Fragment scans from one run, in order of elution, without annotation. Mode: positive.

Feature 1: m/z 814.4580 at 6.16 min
458.3713 (100)  814.4555 (98)  439.3631 (47)  457.3653 (43)  475.3790 (34)  440.3591 (31)  441.3438 (28)  163.0648 (25)  191.1803 (25)  192.1841 (24)  634.4037 (21)  250.1999 (18)  804.0306 (17)  369.2652 (16)  474.3803 (16)  786.5418 (16)  633.4020 (15)  115.0599 (15)  358.3081 (14)  797.9360 (13)  422.3857 (12)  163.0521 (11)

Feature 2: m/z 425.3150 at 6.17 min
203.1391 (100)  81.0738 (92)  288.1685 (72)  145.1051 (70)  285.2224 (69)  298.2509 (68)  408.2293 (65)  71.0737 (61)  138.0989 (61)  255.2266 (59)  153.0940 (59)  101.0587 (56)  246.1949 (56)  135.1167 (53)  197.1295 (52)  407.3389 (52)  214.0880 (51)  408.2612 (48)  114.0909 (47)  249.1882 (47)  272.1615 (47)  171.1138 (46)

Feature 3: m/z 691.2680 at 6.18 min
252.0695 (100)  440.2213 (30)  160.0762 (29)  395.2014 (14)  412.2286 (8)  363.1451 (7)  441.2270 (5)  299.1464 (5)  231.1099 (5)  248.1324 (5)  120.0866 (4)  423.1962 (4)  674.2655 (4)  161.0769 (4)  223.1212 (4)  253.0824 (4)  627.2906 (4)  253.0708 (4)  249.1291 (3)  248.1204 (3)  329.1614 (3)  303.2446 (3)

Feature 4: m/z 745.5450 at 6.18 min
745.5550 (100)  447.2051 (2)  705.3260 (1)  359.1417 (1)  508.0859 (1)  560.5211 (1)  710.3680 (1)  739.3460 (1)  571.3552 (1)  737.6406 (1)  642.2230 (1)  625.9707 (1)  384.1639 (1)  410.3057 (1)  740.0253 (1)

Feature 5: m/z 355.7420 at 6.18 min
114.0889 (100)  114.0957 (86)  315.1215 (20)  256.1766 (19)  274.1828 (19)  79.0524 (16)  265.2279 (16)  256.1996 (15)  228.1631 (15)  165.0598 (14)  191.0686 (14)  166.1209 (14)  139.0666 (13)  98.1007 (12)  207.1036 (11)  113.1053 (11)  230.1872 (10)  233.1177 (10)  255.1196 (9)  274.1465 (9)  139.1114 (9)  105.0745 (9)

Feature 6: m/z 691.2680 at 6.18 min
252.0643 (100)  440.2249 (89)  252.0770 (45)  160.0721 (32)  160.0812 (32)  395.1973 (26)  441.2152 (25)  440.2069 (17)  403.2732 (17)  253.0809 (17)  440.2519 (16)  259.1549 (16)  363.1415 (16)  259.1425 (12)  655.3731 (11)  528.2654 (10)  256.2144 (10)  329.1483 (10)  656.3996 (10)  249.1268 (10)  188.0690 (9)  396.1972 (9)

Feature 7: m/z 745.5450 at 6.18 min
360.1424 (100)  326.1188 (73)  728.7889 (73)  149.0665 (65)  669.9290 (65)  694.4407 (63)  347.0073 (52)  541.7219 (52)  520.1090 (50)  727.3363 (50)  432.2106 (48)

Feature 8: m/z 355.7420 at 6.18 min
114.0908 (100)  100.1120 (41)  109.0683 (21)  123.1243 (20)  315.1198 (16)  158.0699 (14)  342.1233 (14)  316.1397 (13)  166.1224 (13)  274.1802 (11)  174.0544 (11)  107.0512 (11)  265.2358 (11)  179.1031 (11)  314.1829 (11)  257.0233 (10)  274.1946 (10)  301.2741 (9)  175.1257 (9)  227.1886 (9)  313.0655 (9)  107.0969 (8)

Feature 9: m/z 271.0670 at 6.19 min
135.0440 (100)  107.0475 (60)  121.0656 (48)  107.0555 (46)  137.0639 (45)  109.0642 (44)  137.0573 (37)  94.0444 (34)  163.0376 (29)  163.0450 (18)  109.0719 (14)  254.1929 (13)  164.0479 (12)  142.1640 (10)  123.0499 (10)  133.0631 (9)  137.0214 (9)  137.0274 (9)  142.1543 (9)  142.1698 (9)  95.0286 (8)  135.0815 (8)

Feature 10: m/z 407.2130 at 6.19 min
389.2320 (100)  407.2092 (71)  390.2321 (41)  114.0917 (29)  210.1587 (26)  147.1272 (22)  325.1062 (21)  271.0828 (21)  207.1248 (18)  211.1544 (18)  105.0357 (13)  139.0502 (13)  229.1983 (13)  341.2777 (12)  121.0463 (12)  118.0699 (12)  297.1911 (12)  283.7265 (11)  139.0586 (11)  149.0335 (11)  196.1018 (11)  291.2105 (11)

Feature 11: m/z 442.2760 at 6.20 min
87.0482 (100)  101.0600 (88)  112.1108 (69)  442.2757 (51)  203.0792 (31)  405.2274 (31)  138.1021 (29)  301.8783 (29)  343.3138 (27)  325.1111 (27)  321.1060 (26)  425.1738 (25)  388.2819 (24)  401.1547 (24)  312.2491 (23)  343.2551 (23)  207.0679 (22)  254.1325 (22)  297.1156 (22)  87.0411 (21)  382.2912 (21)  361.1098 (21)

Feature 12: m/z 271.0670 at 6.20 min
137.0605 (100)  109.0656 (98)  107.0504 (87)  163.0408 (74)  94.0428 (56)  135.0439 (55)  121.0648 (51)  135.0517 (31)  137.0246 (17)  94.0365 (15)  142.1640 (14)  135.0776 (9)  94.0526 (8)  105.0686 (8)  254.1864 (8)  196.0433 (7)  79.0518 (7)  148.0110 (7)  79.0576 (6)  161.0683 (6)  186.2275 (6)  95.0548 (5)

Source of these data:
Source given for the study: cover crops
Preparation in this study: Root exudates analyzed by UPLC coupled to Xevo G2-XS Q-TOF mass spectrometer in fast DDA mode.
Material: root exudate
Data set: CoverCrop RootExudates LCMS/MS DDA
